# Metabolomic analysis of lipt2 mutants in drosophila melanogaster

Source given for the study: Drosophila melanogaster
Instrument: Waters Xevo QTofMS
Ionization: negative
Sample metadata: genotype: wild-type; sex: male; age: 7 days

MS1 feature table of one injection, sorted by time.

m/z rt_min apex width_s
100.937 12.94 2.8e1 6
189.114 12.94 5.1e0 6
87.010 12.95 9.1e0 13
104.953 12.95 7.1e0 4
102.957 12.96 1.9e1 22
96.044 12.96 4.1e0 8
103.045 12.96 4.1e0 6
111.079 12.97 6.1e0 7
199.095 12.97 6.1e0 4
215.030 12.97 3.0e0 6
158.086 12.97 3.0e0 7
217.047 12.98 2.4e1 7
201.100 12.98 3.0e0 6
82.971 12.98 3.0e0 6
118.973 12.99 1.1e1 7
60.021 13.01 1.4e1 6
101.023 13.02 6.1e0 4
142.019 13.03 1.8e1 11
200.100 13.04 1.9e1 6
216.128 13.04 3.0e0 9
273.025 13.04 2.0e0 8
202.092 13.05 1.5e1 5
99.046 13.05 5.1e0 10
211.088 13.05 3.0e0 5
155.069 13.06 1.8e1 10
197.810 13.06 4.1e0 7
210.969 13.06 4.1e0 6
199.810 13.06 3.0e0 6
170.079 13.08 8.1e0 8
244.155 13.08 8.1e0 3
121.028 13.08 8.1e0 8
114.059 13.08 5.1e0 18
99.004 13.08 4.1e0 5
131.945 13.09 6.1e0 11
91.004 13.09 4.1e0 3
100.934 13.10 2.9e1 40
135.046 13.11 1.2e1 6
224.980 13.11 5.1e0 6
157.090 13.12 1.4e1 7
168.103 13.12 4.6e0 6
217.051 13.13 1.7e1 9
202.100 13.13 1.3e1 3
134.943 13.15 1.4e1 8
238.993 13.15 9.7e0 8
182.985 13.15 6.1e0 7
104.039 13.15 2.0e0 6
157.994 13.16 2.7e1 8
130.943 13.17 2.0e1 5
143.976 13.17 1.0e1 6
125.036 13.17 5.9e0 8
115.075 13.18 2.9e1 8
172.103 13.18 6.1e0 8
213.986 13.19 2.6e1 5
169.989 13.19 1.1e1 4
101.021 13.19 9.1e0 4
204.089 13.19 4.1e0 4
210.077 13.19 4.1e0 6
102.955 13.21 2.1e1 26
60.017 13.22 7.2e0 17
144.975 13.23 1.2e1 9
135.039 13.23 8.1e0 3
196.063 13.24 9.9e0 5
280.132 13.24 8.1e0 7
254.971 13.24 7.1e0 3
216.073 13.24 2.0e0 4
228.126 13.25 2.9e1 8
120.928 13.26 1.2e1 7
101.026 13.26 8.1e0 3
261.099 13.26 2.0e0 4
108.901 13.28 2.2e1 15
223.031 13.28 5.3e0 6
142.023 13.29 2.1e1 15
92.929 13.30 1.2e1 21
118.974 13.30 9.3e0 4
94.926 13.30 9.1e0 10
128.000 13.30 6.7e0 4
184.832 13.30 3.0e0 7
224.973 13.31 6.1e0 5
182.991 13.32 1.2e1 8
157.084 13.32 9.3e0 6
74.939 13.32 7.1e0 4
169.047 13.32 7.1e0 15
135.044 13.33 1.3e1 6
114.893 13.33 3.0e0 6
211.097 13.33 2.7e0 6
120.930 13.35 8.1e0 6
83.021 13.35 2.0e0 4
87.012 13.36 1.0e1 14
111.082 13.36 7.1e0 11
82.027 13.36 2.0e0 10
189.056 13.38 3.0e1 6
155.068 13.38 1.5e1 6
420.934 13.38 3.0e0 6
101.928 13.38 3.0e0 7
168.986 13.40 2.5e1 10
125.045 13.40 9.2e0 6
200.101 13.41 1.3e1 3
164.017 13.41 6.1e0 8
114.053 13.41 5.1e0 8
61.018 13.41 4.1e0 6
108.904 13.43 2.7e1 20
223.014 13.43 1.0e1 8
128.002 13.43 7.8e0 5
114.019 13.44 3.0e0 4
157.994 13.46 2.6e1 11
102.959 13.46 1.8e1 6
182.992 13.46 8.7e0 5
219.046 13.47 1.6e1 4
227.083 13.47 1.1e1 4
131.948 13.47 7.1e0 11
142.018 13.50 2.8e1 10
111.080 13.50 6.1e0 2
308.153 13.50 4.1e0 6
160.520 13.50 3.0e0 6
200.099 13.51 1.8e1 7
101.935 13.51 6.1e0 4
85.032 13.51 5.1e0 11
101.028 13.51 5.1e0 4
229.144 13.52 2.9e1 5
137.035 13.52 8.1e0 6
134.945 13.53 1.0e1 9
143.981 13.53 9.1e0 20
99.048 13.53 5.1e0 6
72.944 13.54 2.5e1 20
144.974 13.54 1.6e1 16
202.094 13.54 1.2e1 4
115.076 13.54 6.3e0 6
74.944 13.55 6.1e0 6
118.972 13.57 9.1e0 6
164.080 13.58 5.1e0 8
212.977 13.59 1.5e1 6
87.045 13.59 1.0e1 4
104.957 13.59 8.7e0 13
116.972 13.60 2.9e1 50
171.100 13.60 7.1e0 5
191.088 13.61 8.4e0 11
217.049 13.62 1.8e1 7
209.001 13.62 5.1e0 4
125.099 13.64 2.0e0 7
157.994 13.65 2.5e1 31
94.926 13.65 1.4e1 17
182.989 13.65 1.3e1 13
157.083 13.65 1.0e1 7
113.992 13.65 3.0e0 7
336.971 13.67 6.1e0 6
308.165 13.67 3.0e0 7
102.957 13.68 2.0e1 6
115.075 13.68 5.1e0 7
87.049 13.69 1.0e1 6
120.930 13.69 9.1e0 18
132.945 13.71 3.2e1 36
171.107 13.72 1.3e1 8
120.925 13.72 8.3e0 6
288.179 13.72 4.1e0 5
132.947 13.73 2.6e1 13
202.097 13.73 1.1e1 5
111.080 13.73 6.1e0 6
74.945 13.73 6.1e0 6
159.987 13.73 5.1e0 6
98.942 13.73 4.1e0 9
110.899 13.74 1.7e1 6
118.972 13.74 7.9e0 5
131.948 13.74 5.1e0 6
119.034 13.75 2.9e1 60
163.081 13.76 1.1e1 7
117.016 13.76 5.2e0 6
87.045 13.78 1.0e1 21
103.042 13.79 4.1e0 10
255.150 13.79 4.1e0 4
133.006 13.79 3.0e0 3
118.931 13.80 2.3e1 20
144.973 13.80 1.6e1 10
96.958 13.80 4.9e0 6
116.927 13.81 3.0e0 6
253.161 13.81 2.3e0 6
434.957 13.81 2.0e0 8
74.941 13.82 7.1e0 11
125.045 13.83 4.7e0 8
169.053 13.85 8.6e0 4
134.944 13.85 8.5e0 29
60.019 13.85 6.1e0 11
108.902 13.86 2.7e1 36
87.010 13.86 1.0e1 12
233.152 13.86 4.1e0 5
212.977 13.87 1.1e1 14
183.098 13.89 1.5e1 6
159.104 13.89 1.4e1 6
130.946 13.90 3.2e1 11
105.014 13.90 5.1e0 10
96.964 13.90 4.1e0 6
142.021 13.92 2.2e1 12
238.993 13.92 1.1e1 8
185.116 13.92 2.0e0 6
157.093 13.93 1.0e1 7
60.016 13.93 6.1e0 3
182.991 13.95 1.3e1 7
300.183 13.95 5.1e0 4
110.897 13.96 1.5e1 8
117.022 13.96 9.5e0 11
326.154 13.96 5.1e0 5
136.888 13.97 9.4e0 5
197.810 13.97 9.1e0 6
61.018 13.97 4.1e0 10
268.112 13.97 3.0e0 6
128.002 13.99 6.1e0 4
132.949 14.00 2.6e1 11
160.937 14.00 5.1e0 6
92.933 14.01 8.1e0 4
96.964 14.01 5.1e0 6
401.145 14.02 1.9e1 6
131.946 14.02 1.2e1 6
308.155 14.02 5.1e0 5
144.973 14.03 1.7e1 6
391.110 14.03 1.3e1 5
195.814 14.03 8.1e0 13
114.019 14.03 4.1e0 4
398.316 14.04 1.6e1 3
275.166 14.04 7.1e0 5
99.047 14.06 1.1e1 4
187.061 14.06 5.1e0 6
105.020 14.06 4.1e0 4
110.901 14.07 1.6e1 8
102.958 14.07 1.2e1 10
144.978 14.07 1.2e1 6
173.106 14.07 1.1e1 6
133.016 14.07 9.1e0 5
308.142 14.07 6.1e0 7
116.973 14.08 1.3e1 13
212.974 14.08 1.3e1 7
157.086 14.08 8.1e0 7
184.066 14.09 1.2e1 13
112.896 14.09 4.1e0 9
134.893 14.10 2.0e1 13
169.052 14.10 1.6e1 7
92.928 14.11 1.9e1 13
74.940 14.11 1.4e1 19
210.959 14.11 3.0e0 4
158.990 14.13 2.7e1 14
118.929 14.13 1.9e1 9
132.945 14.13 1.8e1 10
157.092 14.13 1.4e1 7
120.930 14.13 1.0e1 5
195.808 14.13 6.1e0 11
202.093 14.14 3.1e1 11
99.041 14.14 8.1e0 6
105.016 14.14 6.1e0 4
226.140 14.15 9.1e0 6
101.931 14.15 8.1e0 8
94.928 14.15 8.1e0 11
171.098 14.15 5.1e0 6
147.066 14.15 5.1e0 7
308.156 14.16 6.1e0 4
132.875 14.16 3.0e0 5
111.025 14.16 2.0e0 7
142.021 14.17 2.4e1 11
87.009 14.17 1.1e1 5
244.152 14.17 8.1e0 5
85.030 14.17 7.1e0 17
108.903 14.18 1.8e1 13
87.042 14.18 1.4e1 7
61.021 14.18 3.0e0 6
209.167 14.20 1.9e1 7
87.013 14.20 9.1e0 6
60.020 14.20 9.1e0 4
160.929 14.21 5.1e0 8
296.146 14.21 5.1e0 3
180.854 14.22 5.1e0 5
135.895 14.22 3.0e0 6
218.050 14.23 9.1e0 10
170.083 14.23 9.1e0 7
90.999 14.23 7.8e0 11
99.044 14.23 7.1e0 5
235.055 14.23 4.1e0 6
143.030 14.24 2.5e1 5
202.096 14.24 2.2e1 8
215.128 14.24 1.8e1 5
157.084 14.24 9.5e0 6
115.007 14.24 8.1e0 3
153.058 14.24 7.1e0 4
290.130 14.24 4.1e0 5
168.990 14.27 1.4e1 8
280.131 14.28 1.4e1 4
144.974 14.28 8.1e0 4
328.206 14.28 6.9e0 4
317.081 14.29 1.5e1 4
163.076 14.29 1.2e1 5
212.977 14.29 1.2e1 17
200.962 14.29 6.0e0 3
212.072 14.30 2.7e1 4
201.127 14.30 2.1e1 5
353.015 14.30 1.3e1 4
204.096 14.30 8.1e0 8
135.042 14.31 1.0e1 8
310.163 14.32 1.9e1 3
155.070 14.32 1.7e1 6
99.048 14.32 7.3e0 6
143.034 14.34 1.8e1 17
171.102 14.34 6.1e0 4
134.893 14.35 2.8e1 12
132.948 14.35 1.1e1 6
169.049 14.35 1.0e1 4
327.193 14.35 9.2e0 7
132.869 14.35 6.1e0 4
74.942 14.37 1.1e1 6
236.093 14.38 1.9e1 3
387.243 14.41 1.9e1 7
244.160 14.42 3.1e1 5
389.243 14.42 6.4e0 4
128.005 14.43 6.1e0 7
133.009 14.44 1.5e1 13
115.002 14.44 8.1e0 9
74.941 14.45 1.7e1 21
334.179 14.45 1.0e1 10
298.167 14.46 3.1e1 4
240.164 14.46 1.1e1 6
271.194 14.46 9.1e0 7
370.228 14.48 2.6e1 4
165.020 14.48 8.1e0 6
60.018 14.49 8.1e0 8
98.938 14.49 5.1e0 6
87.044 14.50 1.1e1 13
117.020 14.50 1.1e1 6
282.171 14.51 2.5e1 5
213.146 14.51 1.7e1 5
159.043 14.51 1.6e1 5
115.006 14.51 1.2e1 9
155.074 14.51 9.8e0 4
99.043 14.51 6.0e0 11
96.969 14.52 1.4e1 5
228.153 14.53 1.5e1 13
211.133 14.53 7.1e0 4
156.103 14.55 3.1e1 7
143.034 14.55 1.2e1 8
255.124 14.56 2.3e1 4
136.889 14.56 1.0e1 5
152.878 14.56 5.1e0 5
389.251 14.57 2.9e1 7
157.086 14.57 6.1e0 6
119.035 14.58 3.0e1 21
137.032 14.59 9.1e0 12
285.212 14.59 8.1e0 8
439.055 14.60 1.6e1 4
108.907 14.60 1.3e1 5
110.897 14.60 1.0e1 6
155.067 14.60 8.8e0 11
225.149 14.62 2.1e1 5
439.246 14.62 1.7e1 5
303.019 14.63 1.0e1 4
61.990 14.63 8.1e0 6
559.096 14.64 4.3e0 4
240.067 14.65 2.2e1 5
465.086 14.65 1.0e1 4
115.007 14.65 6.1e0 6
331.993 14.65 6.1e0 6
134.895 14.66 3.0e1 9
87.046 14.66 9.1e0 19
128.006 14.66 6.3e0 6
60.019 14.66 6.0e0 6
181.069 14.67 3.2e1 13
219.049 14.67 2.4e1 5
525.116 14.67 1.5e1 6
117.017 14.67 7.1e0 5
165.025 14.67 6.7e0 4
155.104 14.69 1.8e1 6
104.950 14.69 4.1e0 6
201.151 14.70 1.7e1 7
242.794 14.70 6.1e0 5
589.122 14.71 1.9e1 5
575.115 14.72 3.2e1 6
345.265 14.73 3.1e1 3
566.090 14.73 2.1e1 5
164.019 14.73 1.3e1 8
94.928 14.73 1.1e1 5
418.973 14.74 2.0e1 3
131.945 14.76 1.8e1 6
477.095 14.76 1.2e1 6
630.092 14.76 1.1e1 5
386.173 14.77 2.5e1 6
412.178 14.77 1.3e1 6
272.093 14.78 1.5e1 5
392.297 14.78 1.4e1 3
341.237 14.79 1.8e1 6
91.004 14.79 1.1e1 5
195.809 14.79 9.1e0 7
635.255 14.80 1.7e1 5
281.251 14.80 1.2e1 6
83.026 14.80 7.1e0 6
155.072 14.80 4.4e0 8
387.221 14.81 1.7e1 5
390.204 14.84 2.5e1 3
194.082 14.84 2.3e1 4
661.278 14.84 2.0e1 6
137.897 14.84 1.1e1 6
605.106 14.84 1.0e1 6
229.011 14.85 2.9e1 4
347.191 14.85 1.7e1 5
361.203 14.85 1.6e1 6
114.057 14.85 6.1e0 8
309.204 14.86 2.2e1 4
154.870 14.86 1.3e1 10
